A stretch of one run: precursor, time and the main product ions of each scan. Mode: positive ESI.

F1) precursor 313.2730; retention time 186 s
mz,intensity
57.0709,4
59.0650,13
71.0494,3
81.0692,4
91.0557,96
99.0605,5
109.1210,5
121.0304,3
121.1068,4
149.0224,100
151.1122,5
165.1196,5
205.0844,37
225.2189,46
225.2403,14
239.0762,2
253.2126,46
253.2283,6
271.2300,6

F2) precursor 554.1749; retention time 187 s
mz,intensity
73.0495,3
191.0014,1
207.0296,7
207.0376,6
221.0825,1
223.0634,23
225.0428,6
266.9988,16
268.9755,5
281.0516,23
285.0073,4
297.0786,15
299.0638,6
341.0238,6
355.0693,69
371.0992,100
445.1136,4
503.1016,1
519.1070,2
519.1376,6
519.1713,2
537.1389,12
537.1651,2
554.1725,16

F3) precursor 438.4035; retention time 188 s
mz,intensity
59.0626,17
89.0593,14
89.0678,3
97.1016,3
125.0993,2
133.0862,22
149.0263,14
177.1141,3
187.9184,2
195.0242,1
195.0449,5
195.1178,9
229.9635,5
239.1486,100
256.9757,3
257.9619,7
421.2541,5
421.2700,11
421.3521,72

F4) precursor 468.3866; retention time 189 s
mz,intensity
59.0609,2
89.0585,8
133.0882,23
149.0228,10
195.0301,9
271.1974,3
283.1758,85
408.2231,4
408.3300,17
410.2658,17
451.3735,18
468.3851,100

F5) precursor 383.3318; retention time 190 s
mz,intensity
59.0637,4
81.0721,3
95.0860,2
109.1024,1
137.1342,1
163.1480,1
165.1696,1
215.0215,1
218.9485,1
247.2421,3
256.9941,2
260.9878,2
261.0120,2
301.1393,1
309.2130,4
322.9930,3
323.2248,54
323.2514,1
324.3315,3
325.2801,4
341.2384,18
346.7736,1
349.3236,1
359.2497,5
365.3120,2
366.3242,2
366.3485,3
383.3306,100

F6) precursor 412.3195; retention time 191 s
mz,intensity
57.0723,1
59.0624,4
71.0863,5
72.0805,2
81.0704,2
89.0622,4
107.0722,14
148.8887,1
149.0249,7
150.0305,4
165.1606,3
217.0182,100
218.0219,90
232.9871,3
236.0258,2
250.9977,2
275.2573,78
293.0019,21
310.9688,3
311.0154,4
323.3165,8
324.3155,10
329.9510,6
330.2476,15
352.0273,3
352.0490,4
352.3062,22
352.3283,4
377.3429,17
395.2898,7
395.3589,6
395.3932,12
395.4059,6
412.3212,49

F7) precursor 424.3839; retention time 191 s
mz,intensity
59.0634,3
89.0619,2
133.0879,8
149.0207,3
195.0422,2
230.2496,1
239.1507,22
279.1729,2
323.1925,2
323.2263,100
341.2367,33
342.2089,5
347.3257,1
359.2435,8
364.2069,1
364.2527,3
383.2484,25
401.2319,2
401.2629,2
406.2171,2
407.2503,4
407.2943,3
407.3352,12
407.4013,3

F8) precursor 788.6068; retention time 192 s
mz,intensity
89.0582,1
133.0873,3
184.0755,1
309.1863,2
309.2110,7
310.2184,3
327.2145,4
327.2277,2
383.2464,8
384.2510,5
443.2507,4
443.2722,18
443.9834,2
444.2766,25
444.3076,1
462.2799,1
503.2178,2
504.1569,3
603.5401,22
608.4791,5
653.4990,1
667.5231,3
668.4988,1
668.5267,21
668.5475,1
686.5133,3
727.5572,3
728.4091,1
728.4651,3
728.5157,1
728.5432,14
771.5707,5
771.6005,1
788.6021,100

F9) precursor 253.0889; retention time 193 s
mz,intensity
59.0632,39
88.9377,3
114.9522,3
116.9684,78
134.9784,6
152.9891,2
195.0367,100
253.0912,10

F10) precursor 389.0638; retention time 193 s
mz,intensity
114.9584,1
116.9676,31
134.9802,6
152.9919,2
159.0158,1
195.0359,100
310.9933,2
328.9983,2
329.2434,6
371.0537,20
389.0643,5

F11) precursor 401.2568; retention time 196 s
mz,intensity
59.0641,15
172.9883,13
183.0474,21
289.0649,39
301.1708,18
323.2269,100
341.0888,47
341.2338,43
341.2432,38
343.1929,57

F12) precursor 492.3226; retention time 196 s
mz,intensity
119.0493,2
163.1109,8
175.1111,25
213.0932,12
251.0496,7
269.1536,54
307.1063,14
325.2161,100
363.1694,26
369.0110,5
383.0362,1
419.2362,18
475.1703,2
475.2748,1
475.3015,26

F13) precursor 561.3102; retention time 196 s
mz,intensity
217.0163,100
235.0269,1
367.2767,11
367.2892,5
481.2085,9
561.3076,47

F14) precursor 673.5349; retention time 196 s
mz,intensity
329.2422,100
367.2808,16
389.2607,5
548.0092,2
613.5074,2
631.5085,2
673.5293,44

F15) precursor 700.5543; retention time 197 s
mz,intensity
85.1016,1
89.0578,1
89.0676,1
133.0895,1
177.1106,1
356.2898,24
357.3293,1
367.2915,5
683.5380,13
683.5726,2
700.5515,100

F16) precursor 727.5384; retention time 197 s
mz,intensity
309.2098,12
323.2238,16
327.2185,6
341.2362,6
383.2461,9
401.2525,2
442.0007,2
443.0022,1
443.2659,26
461.2737,1
607.4928,19
649.4856,2
667.5140,100
668.5120,3
685.4911,2
685.5299,4

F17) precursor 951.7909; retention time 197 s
mz,intensity
309.2045,5
323.2241,5
327.2121,2
341.2340,3
383.2475,3
607.2400,2
607.4891,9
625.5175,1
667.5162,100
685.5226,11
787.4739,2
891.7368,3
891.7716,4
909.8040,4
951.7846,20

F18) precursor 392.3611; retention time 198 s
mz,intensity
59.0627,88
59.0831,7
123.1190,10
149.0251,15
150.0231,6
204.1943,4
234.2051,27
250.1980,2
262.1534,5
271.9433,2
277.2709,2
289.9477,6
318.3221,1
333.2885,3
351.3063,100
355.7943,9
357.3007,4
392.3610,19

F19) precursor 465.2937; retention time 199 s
mz,intensity
86.0993,11
98.9840,2
124.9975,9
127.1209,3
166.0541,2
184.0696,15
199.0161,1
323.2245,7
375.2176,5
383.2482,2
405.0592,5
405.2268,100
423.2385,24
423.2691,12
439.0197,7
465.2902,8

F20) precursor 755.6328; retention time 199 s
mz,intensity
195.0274,1
217.0173,18
329.2357,1
411.0459,35
411.2515,2
561.4841,1
695.3191,5
695.4921,3
695.5167,10
695.5464,1
738.6079,2
755.6376,100

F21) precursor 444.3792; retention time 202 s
mz,intensity
59.0631,89
105.0363,1
212.0960,1
217.0190,1
217.9669,1
250.1788,2
310.2079,2
318.1318,1
323.2315,1
324.2239,6
324.2426,1
342.2471,1
384.2647,4
427.2987,1
444.3799,100

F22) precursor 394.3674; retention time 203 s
mz,intensity
59.0635,7
60.0652,2
67.0554,3
81.0713,3
89.0626,9
95.0872,5
109.1013,4
111.1145,2
119.0829,2
121.0957,2
123.1161,4
133.0867,2
133.1026,2
148.8895,4
149.1325,2
161.1325,2
169.9118,2
177.1293,1
195.1243,29
200.0476,2
232.9825,9
250.9920,9
251.1988,3
292.2084,4
293.0028,9
311.0199,3
331.3226,3
333.3190,3
341.3154,3
359.2958,2
359.3246,3
376.3515,11
377.2542,6
377.2770,9
377.3383,88
394.3649,100

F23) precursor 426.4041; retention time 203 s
mz,intensity
59.0629,79
85.0290,11
101.0600,6
149.0290,5
172.9747,5
195.0302,35
257.9632,24
366.3699,61
409.3532,100
409.3861,15
426.4002,47

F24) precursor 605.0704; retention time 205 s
mz,intensity
173.0870,3
184.0722,17
217.0183,68
350.9264,2
375.1952,3
411.0459,100
457.8448,8
544.8586,12

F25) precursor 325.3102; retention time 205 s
mz,intensity
100.1104,15
109.1209,10
180.1744,63
190.1611,7
208.1671,54
220.9740,22
226.1833,57
264.9942,32
265.2102,32
265.2562,100
284.9525,25
307.2621,9
308.2555,65
308.2901,39

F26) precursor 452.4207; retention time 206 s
mz,intensity
58.8933,2
59.0631,21
59.0716,3
71.0880,2
89.0611,17
133.0851,16
133.0984,7
149.0242,4
151.0983,6
177.1083,12
221.1381,4
239.1476,100
271.9407,12
317.1933,11
334.2615,8
399.3330,20
435.3394,15
435.3612,6
435.3766,34
452.4172,94

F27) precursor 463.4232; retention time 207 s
mz,intensity
59.0605,4
81.0741,1
123.1161,4
195.0380,1
223.0605,3
324.2792,1
342.0145,5
358.9990,1
362.3372,4
372.3358,3
390.3248,6
390.3378,17
404.9820,7
428.3060,3
430.0878,7
430.1122,1
446.1160,7
446.1374,3
463.4250,100

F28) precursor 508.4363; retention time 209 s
mz,intensity
69.0707,1
85.0299,3
134.9784,1
195.0308,6
195.0382,6
196.0436,6
367.2690,4
379.1656,5
435.2204,14
491.2890,7
508.4329,100

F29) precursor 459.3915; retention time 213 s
mz,intensity
59.0630,94
116.9633,23
128.9539,9
133.0900,21
195.0385,30
214.9558,12
232.9990,8
239.0094,8
252.9046,13
252.9798,8
256.9680,38
273.0702,18
276.9396,40
294.9589,48
295.0822,14
314.9623,9
314.9974,19
338.9481,39
338.9645,5
338.9805,29
350.9735,5
354.9683,100
356.9704,30
372.9223,10
396.9401,11
396.9909,79
397.0132,11
398.9164,53
398.9883,5
399.0218,42
399.1946,42
414.9700,27
442.2756,50
442.3189,61
442.3946,17
456.9600,17

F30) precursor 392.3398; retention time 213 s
mz,intensity
59.0630,49
71.0868,2
79.0581,2
81.0710,2
121.0261,2
123.1155,9
149.0238,36
150.0285,18
167.0336,4
168.0323,7
271.9427,12
280.1570,4
289.9595,6
320.8928,3
356.2967,7
375.3225,6
392.3400,100

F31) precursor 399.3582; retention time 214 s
mz,intensity
57.0745,1
59.0637,58
69.0736,3
101.0953,3
123.1172,3
128.9533,4
199.0727,38
256.9643,18
299.1628,100
338.9651,76
356.9803,26
381.3139,15

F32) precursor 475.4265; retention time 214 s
mz,intensity
123.1222,3
256.9646,6
307.1163,4
363.1653,9
363.1801,5
393.3006,20
402.3395,37
403.9731,3
419.2309,11
475.4292,100

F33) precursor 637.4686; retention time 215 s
mz,intensity
89.0617,4
133.0936,15
177.1057,13
475.4294,9
637.4692,100

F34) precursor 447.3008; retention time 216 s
mz,intensity
59.0645,5
116.9704,6
134.9799,2
195.0363,29
195.0605,1
203.1185,5
216.1418,5
230.1554,13
231.1502,5
236.9666,2
245.1649,6
253.0888,20
253.1191,1
254.9885,2
272.1988,4
280.9608,7
282.9438,2
298.9646,2
342.9780,4
344.2219,2
347.1753,3
361.1852,1
365.1186,1
371.0633,4
376.2220,1
387.2154,1
389.0689,9
389.2274,18
390.2624,4
391.2381,9
404.9432,1
417.2747,2
430.2763,1
430.2976,2
432.2650,12
447.3010,100

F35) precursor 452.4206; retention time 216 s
mz,intensity
59.0638,25
89.0638,6
95.0837,1
133.0831,3
195.1266,1
239.1496,43
271.9299,3
317.2056,2
373.3273,4
392.3059,5
394.3800,5
400.9685,2
435.2993,4
435.3722,29
452.4159,100

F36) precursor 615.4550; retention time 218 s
mz,intensity
133.0853,10
195.0341,4
390.9709,7
421.2352,16
432.9864,6
449.8066,3
452.9700,6
452.9970,3
480.7966,3
495.1874,3
553.1584,7
598.4054,2
606.9354,13
615.4501,100

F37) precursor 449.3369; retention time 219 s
mz,intensity
59.0635,61
121.1034,5
195.0351,8
238.8994,2
238.9507,8
256.9654,2
286.9809,6
322.9561,6
328.9272,4
386.9294,9
388.8904,7
449.3387,100

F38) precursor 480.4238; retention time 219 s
mz,intensity
57.0709,2
85.1059,3
89.0609,8
133.0874,11
171.1519,2
177.1125,13
195.0363,2
201.0908,2
207.0289,4
223.0645,25
239.1503,11
280.1973,3
281.0540,17
289.9916,3
297.0855,3
339.2778,3
339.2956,11
355.0721,18
357.3386,2
359.9686,2
419.3674,1
420.1727,2
422.3133,5
427.3646,4
463.3969,100
480.4226,91

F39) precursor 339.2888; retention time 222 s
mz,intensity
55.0591,4
59.0613,4
95.0819,3
98.9761,40
109.1014,4
114.9602,9
147.1180,3
154.9309,4
158.9960,61
159.0329,10
171.0290,5
174.9384,9
177.0065,13
192.9506,5
218.9220,4
219.0179,41
219.0546,15
219.0985,4
235.0002,8
236.9803,5
237.0319,5
237.0721,6
237.2211,5
251.2377,94
256.9370,4
256.9587,20
274.9780,5
279.0309,3
279.0549,3
279.0782,11
279.2310,100
297.2393,3
297.2549,4
322.2689,4
322.3101,5
339.2873,69

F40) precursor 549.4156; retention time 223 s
mz,intensity
71.0869,1
73.0311,1
87.0450,1
89.0615,8
117.0952,1
128.9543,2
133.0865,11
155.0970,2
177.1137,9
195.0371,5
199.1246,1
221.1399,4
237.0836,1
243.1473,1
265.1661,3
309.1922,3
341.3442,3
353.2147,2
356.9507,1
384.9633,2
385.3763,2
399.8182,3
406.2507,5
414.7625,2
429.0279,1
444.9721,2
447.4052,2
496.3689,1
532.3907,4
540.9038,41
547.3358,1
549.4147,100

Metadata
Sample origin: Mus musculus
This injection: genotype: db/db diabetic; material: Sciatic Nerve; health: diabetic; method: positive ion mode
Title: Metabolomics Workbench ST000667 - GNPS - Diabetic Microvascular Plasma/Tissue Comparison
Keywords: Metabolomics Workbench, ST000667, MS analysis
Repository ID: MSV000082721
